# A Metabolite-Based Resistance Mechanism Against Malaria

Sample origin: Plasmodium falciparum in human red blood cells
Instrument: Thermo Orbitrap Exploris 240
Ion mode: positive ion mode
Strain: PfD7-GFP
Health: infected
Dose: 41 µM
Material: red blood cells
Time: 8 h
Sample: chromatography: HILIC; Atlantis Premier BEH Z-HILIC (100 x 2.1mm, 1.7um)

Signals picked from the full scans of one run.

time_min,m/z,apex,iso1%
1.89,211.0757,6.1e4,-
1.92,617.1522,1.4e5,-
1.95,791.2419,1.9e5,45
1.95,795.2486,7.9e4,43
1.97,195.1224,4.0e5,-
1.97,159.0471,1.1e5,-
1.97,178.0694,1.0e5,-
1.98,123.0551,2.5e5,-
1.98,177.0770,1.6e5,-
1.98,186.9807,9.1e4,-
1.98,240.1519,6.2e4,-
2.00,258.1696,5.7e5,13
2.00,251.0772,7.3e4,-
2.02,76.0391,3.5e5,-
2.02,194.1172,1.6e5,-
2.02,266.1383,1.0e5,-
2.03,314.1805,1.1e5,-
2.03,570.4565,6.9e4,-
2.05,84.0805,1.8e5,-
2.05,160.1078,6.4e4,-
2.06,81.0168,4.8e5,-
2.06,76.0392,3.2e5,-
2.06,674.1344,9.7e4,61
2.08,194.1172,1.4e5,-
2.08,97.0758,1.0e5,-
2.09,651.1444,2.8e5,44
2.09,397.1534,7.4e4,-
2.11,353.0473,1.3e5,-
2.11,244.1540,1.1e5,15
2.11,690.1087,9.7e4,46
2.11,266.1132,7.0e4,-
2.12,76.0392,3.2e5,-
2.12,350.3260,6.6e4,-
2.12,246.2061,5.5e4,-
2.14,171.0842,1.2e5,-
2.14,692.1833,9.9e4,47
2.14,135.1028,6.4e4,-
2.14,267.1450,6.2e4,-
2.15,130.0860,1.9e5,10
2.15,228.2682,6.4e4,-
2.17,375.3212,7.2e4,-
2.18,132.1017,2.3e5,-
2.18,194.1172,1.8e5,-
2.20,68.4638,1.4e5,-
2.20,100.1119,1.0e5,-
2.23,61.0476,1.8e5,-
2.23,785.2494,8.8e4,47
2.25,616.1635,5.9e5,-
2.26,76.0391,3.2e5,-
2.26,171.1489,2.8e5,-
2.28,152.0704,2.6e5,9
2.28,246.0968,6.9e4,-
2.28,298.1856,6.2e4,-
2.28,270.1544,6.0e4,-
2.29,194.1172,1.5e5,-
2.32,275.1098,5.5e4,-
2.34,118.1224,2.6e5,-
2.35,348.1072,6.5e4,-
2.37,377.1449,2.0e5,18
2.37,347.1232,1.6e5,-
2.37,139.0500,1.6e5,-
2.38,616.2076,1.7e5,-
2.42,137.0455,2.0e5,-
2.43,84.0806,1.9e5,-
2.49,76.0392,3.5e5,-
2.49,182.1033,2.9e5,-
2.49,181.0829,2.4e5,-
2.51,200.0849,9.5e4,-
2.51,360.3619,6.9e4,-
2.52,168.0653,3.5e5,-
2.52,268.1037,1.7e5,-
2.54,85.0758,8.9e4,-
2.54,190.0893,8.5e4,-
2.55,616.2087,1.6e5,-
2.55,729.1922,9.1e4,-
2.55,246.2060,7.8e4,-
2.57,176.0047,1.1e5,-
2.57,311.0397,6.5e4,-
2.60,194.1172,1.3e5,-
2.62,137.0423,4.0e5,-
2.62,137.0551,6.0e4,-
2.63,138.0428,5.5e5,8
2.63,182.1034,4.3e5,8
2.63,195.0986,1.4e5,-
2.63,466.3016,5.6e4,-
2.65,176.9995,1.6e5,-
2.65,258.9526,7.7e4,-
2.65,751.2220,6.0e4,-
2.66,83.0602,2.9e5,-
2.66,81.0168,1.8e5,-
2.68,61.0476,1.5e5,-
2.68,176.0048,1.1e5,-
2.68,137.0513,9.4e4,-
2.69,137.0486,3.2e5,-
2.69,90.0547,1.7e5,-
2.69,750.2188,1.3e5,-
2.71,307.1220,1.3e5,-
2.71,274.0811,7.1e4,-
2.72,158.1537,1.3e5,17
2.72,337.1325,1.2e5,23
2.74,195.1229,3.0e5,-
2.74,137.0500,2.1e5,-
2.74,680.4787,1.2e5,54
2.74,209.1017,1.0e5,-
2.75,276.1009,2.5e5,19
2.75,84.0806,2.0e5,-
2.75,94.0649,1.3e5,-
2.75,234.1505,6.6e4,-
2.77,663.4524,7.1e4,49
2.78,744.1636,5.8e4,-
2.80,132.1017,2.6e5,-
2.80,728.1890,2.0e5,-
2.80,232.1348,9.4e4,-
2.80,166.0721,5.9e4,-
2.82,226.1006,9.9e4,-
2.85,308.1314,5.3e5,13
2.85,195.1224,3.9e5,-
2.85,171.1489,2.8e5,-
2.85,335.1423,2.4e5,10
2.85,653.1400,1.7e5,-
2.85,434.1794,1.2e5,-
2.85,334.1459,1.2e5,14
2.85,408.1644,1.1e5,-
2.85,329.0608,1.1e5,-
2.85,435.1992,9.9e4,-
2.85,435.1752,8.4e4,-
2.85,349.1579,8.1e4,-
2.86,335.1663,3.3e5,14
2.86,307.1351,2.7e5,8
2.86,124.0391,2.3e5,-
2.86,436.1955,1.6e5,10
2.86,407.1682,9.1e4,-
2.86,310.1470,6.3e4,-
2.88,98.0710,1.7e5,-
2.88,676.2073,1.1e5,46
2.88,101.0707,9.8e4,-
2.88,129.0656,6.2e4,-
2.91,674.1342,7.9e4,47
2.91,163.1227,6.3e4,-
2.92,76.0392,3.3e5,-
2.92,669.1786,1.4e5,44
2.92,690.1085,7.9e4,46
2.92,654.1458,6.6e4,-
2.94,104.0704,6.6e4,-
2.95,168.0652,3.1e5,-
2.95,172.1329,2.5e5,-
2.97,167.0925,1.7e5,-
2.97,200.0849,1.3e5,-
3.00,171.1489,2.6e5,-
3.05,706.2184,1.2e5,-
3.05,247.1522,6.3e4,-
3.06,184.9852,2.0e5,-
3.06,247.1372,7.8e4,-
3.08,684.1629,2.4e5,42
3.08,862.3117,1.0e5,53
3.08,707.2388,9.1e4,47
3.08,246.1868,8.4e4,-
3.09,700.1368,1.2e5,38
3.09,276.1801,9.0e4,-
3.11,132.1016,2.1e5,-
3.11,248.1412,7.7e4,-
3.11,245.1280,5.9e4,-
3.12,171.1489,2.7e5,-
3.12,61.0476,1.8e5,-
3.12,269.1256,6.3e4,-
3.15,123.0551,2.1e5,-
3.17,194.1172,1.3e5,-
3.18,114.0659,4.0e5,-
3.18,168.0652,2.9e5,-
3.20,76.0391,3.4e5,-
3.29,184.9852,1.9e5,-
3.32,374.3007,6.5e4,-
3.34,114.0659,4.4e5,5
3.34,60.0806,1.6e5,-
3.37,171.1489,2.6e5,-
3.39,168.0652,2.7e5,-
3.40,194.1172,1.4e5,-
3.40,375.3211,8.7e4,-
3.43,84.0806,1.8e5,-
3.48,708.5103,5.7e4,43
3.49,190.1071,3.7e5,9
3.49,168.0653,2.4e5,-
3.54,76.0391,3.1e5,-
3.54,104.1204,6.3e4,-
3.55,147.1174,1.6e5,-
3.62,231.1700,2.1e5,13
3.68,105.1037,3.5e5,9
3.68,184.9852,2.0e5,-
3.68,104.1004,9.2e4,-
3.68,104.1181,6.0e4,-
3.69,104.0933,1.1e5,-
3.69,104.1212,1.0e5,-
3.69,104.0783,5.6e4,-
3.71,276.1008,5.7e4,-
3.74,76.0391,3.1e5,-
3.77,104.1094,4.4e5,-
3.77,104.1024,1.8e5,-
3.77,284.2063,8.5e4,-
3.80,104.1099,2.6e5,-
3.80,104.1214,9.5e4,-
3.80,104.1127,8.6e4,-
3.80,130.0973,7.2e4,-
3.86,61.0476,1.8e5,-
3.86,240.1802,5.5e4,-
3.90,214.1435,7.8e4,-
3.96,194.1172,1.5e5,-
4.00,76.0391,3.0e5,-
4.00,68.4644,1.8e5,-
4.05,118.0860,2.2e5,-
4.07,160.1356,2.2e5,-
4.07,160.1385,7.3e4,-
4.10,171.1489,2.6e5,-
4.13,130.1588,2.1e5,-
4.13,160.1285,1.1e5,-
4.13,206.1206,5.9e4,-
4.14,83.0602,2.6e5,-
4.16,123.0551,2.0e5,8
4.16,160.1291,1.0e5,-
4.16,287.1538,7.7e4,-
4.16,259.1226,6.5e4,-
4.17,651.1444,3.2e5,-
4.17,171.1489,2.6e5,-
4.17,186.1485,2.1e5,13
4.17,291.0696,1.2e5,13
4.19,653.1400,9.8e4,35
4.20,137.0456,3.3e5,6
4.20,269.0877,2.7e5,13
4.20,118.0860,2.7e5,-
4.20,375.3211,2.0e5,20
4.20,201.9754,1.1e5,-
4.20,313.1250,5.5e4,-
4.22,195.1224,3.9e5,-
4.22,168.0652,3.2e5,9
4.22,374.3008,2.4e5,24
4.22,307.0435,1.0e5,-
4.22,654.1306,8.0e4,-
4.22,150.0547,7.2e4,-
4.24,76.0755,4.8e5,4
4.24,239.1486,4.8e5,-
4.24,101.0595,2.8e5,8
4.24,273.1383,1.3e5,19
4.24,652.1481,1.2e5,-
4.24,188.1278,1.1e5,-
4.24,161.1301,7.1e4,-
4.25,160.1292,1.5e5,-
4.25,393.3385,9.7e4,23
4.25,107.9666,6.0e4,-
4.33,194.1172,1.5e5,-
4.38,112.0503,9.5e4,-
4.41,134.0810,6.1e4,-
4.50,707.4899,5.6e4,-
4.53,72.0806,9.2e4,-
4.56,90.0911,5.8e5,4
4.56,194.1172,1.4e5,-
4.59,171.1489,2.6e5,-
4.59,365.1272,6.2e4,19
4.62,133.0718,5.9e4,-
4.64,224.1278,3.4e5,-
4.65,155.0537,1.3e5,-
4.67,113.1071,1.0e5,-
4.68,171.1489,2.9e5,-
4.68,706.2184,1.3e5,-
4.68,684.1630,9.3e4,43
4.70,246.0903,1.6e5,-
4.70,660.2130,9.6e4,36
4.70,171.0276,9.4e4,-
4.79,166.0793,5.9e4,-
4.81,166.0812,1.4e5,-
4.81,133.0986,5.7e4,-
4.81,198.1598,5.5e4,-
4.84,118.0861,2.7e5,-
4.84,194.1172,1.1e5,-
4.84,172.1020,6.2e4,-
4.84,558.2006,5.8e4,26
4.85,132.0984,1.2e5,-
4.87,195.1224,2.9e5,-
4.87,302.1165,2.0e5,12
4.87,103.0541,7.2e4,-
4.88,60.0443,5.4e5,-
4.88,173.1094,3.0e5,15
4.88,196.0939,1.9e5,-
4.88,495.3421,8.4e4,-
4.88,803.2362,6.4e4,-
4.90,787.2744,2.9e5,-
4.90,131.0490,1.2e5,-
4.91,76.0391,3.2e5,-
4.91,90.0547,1.8e5,-
4.91,204.1162,1.5e5,-
4.91,61.0476,1.1e5,-
4.91,210.0498,7.7e4,-
4.93,60.0442,5.1e5,-
4.93,171.1028,3.7e5,-
4.93,149.0595,2.1e5,13
4.93,132.0966,9.1e4,-
4.93,137.0707,7.5e4,-
4.94,166.0905,2.3e5,21
4.94,166.0913,1.7e5,-
4.94,788.2773,1.2e5,37
4.94,172.1107,8.4e4,-
4.94,166.0927,8.2e4,-
4.94,779.2589,7.3e4,-
4.94,155.0796,5.7e4,-
4.94,120.1017,5.5e4,-
4.96,106.0860,1.0e5,-
4.96,190.0860,8.2e4,-
4.96,282.1808,7.6e4,-
4.98,204.1115,5.7e4,-
5.01,132.0982,2.1e5,-
5.02,619.1626,1.6e5,-
5.04,240.1227,2.2e5,18
5.04,158.1173,2.1e5,-
5.05,205.1198,1.4e5,-
5.07,145.0493,6.4e4,-
5.08,74.0963,5.4e5,-
5.08,204.1172,2.3e5,-
5.10,85.0283,7.0e4,-
5.11,132.0983,3.5e5,-
5.11,745.2746,1.1e5,59
5.11,794.5463,6.3e4,58
5.13,68.4643,1.6e5,-
5.13,769.2516,8.3e4,50
5.13,234.0266,7.5e4,-
5.13,212.1060,7.3e4,-
5.13,619.1846,6.6e4,-
5.15,92.1100,5.6e5,-
5.15,83.0601,2.2e5,-
5.15,133.0988,1.7e5,-
5.15,754.2868,1.5e5,-
5.15,64.0156,1.1e5,-
5.16,60.0442,4.3e5,-
5.16,138.1154,2.3e5,-
5.16,275.0532,9.6e4,-
5.16,307.0434,9.0e4,-
5.16,173.1281,8.0e4,-
5.16,243.1699,7.4e4,-
5.16,269.0876,6.7e4,-
5.16,447.2017,5.6e4,-
5.16,319.2222,5.5e4,-
5.18,79.0210,5.5e5,-
5.18,123.0551,2.2e5,-
5.18,461.3577,1.7e5,36
5.18,319.1155,8.9e4,-
5.19,92.1101,4.7e5,-
5.19,200.1278,4.6e5,-
5.19,132.0986,3.9e5,-
5.19,76.0391,3.1e5,-
5.19,133.1077,1.1e5,-
5.19,755.2899,6.8e4,-
5.19,620.1659,6.8e4,-
5.19,341.0975,6.0e4,-
5.19,243.2791,5.7e4,-
5.21,132.0991,2.6e5,-
5.22,204.1177,1.7e5,-
5.22,294.1556,8.2e4,-
5.24,700.1367,1.3e5,-
5.24,707.2211,5.6e4,-
5.27,171.1489,2.7e5,-
5.27,83.0602,2.1e5,-
5.28,202.1435,7.1e4,-
5.30,194.1171,1.1e5,-
5.31,195.1224,3.1e5,-
5.31,192.1227,2.0e5,-
5.31,159.1489,1.1e5,-
5.33,374.3007,8.2e4,23
5.36,172.1329,5.9e5,-
5.36,118.0860,3.0e5,-
5.41,60.0443,3.1e5,-
5.41,173.1362,6.4e4,-
5.47,87.0996,2.0e5,-
5.47,542.2058,5.8e4,-
5.48,144.0979,2.1e5,-
5.48,265.1019,6.1e4,-
5.50,195.1224,3.0e5,-
5.52,217.1542,6.4e4,-
5.53,265.1206,6.6e4,-
5.55,171.1489,2.8e5,-
5.55,145.0987,1.4e5,-
5.55,754.2869,1.0e5,-
5.56,76.0391,2.9e5,-
5.58,84.0804,5.6e4,-
5.59,132.0984,3.0e5,-
5.59,133.0987,1.8e5,-
5.59,203.1580,1.1e5,-
5.59,266.1186,7.8e4,-
5.61,267.1183,8.1e4,-
5.61,244.0924,6.8e4,-
5.61,745.2744,6.1e4,-
5.62,138.1155,2.1e5,-
5.62,760.2730,7.5e4,-
5.64,69.0697,1.9e5,-
5.64,409.2092,7.1e4,-
5.65,122.0710,3.2e5,7
5.65,76.0391,2.9e5,-
5.67,276.1007,4.9e5,-
5.67,144.0967,2.5e5,-
5.67,144.1074,1.2e5,-
5.67,144.0476,8.7e4,-
5.67,319.1156,8.3e4,-
5.67,279.1335,7.9e4,-
5.67,175.0863,5.5e4,-
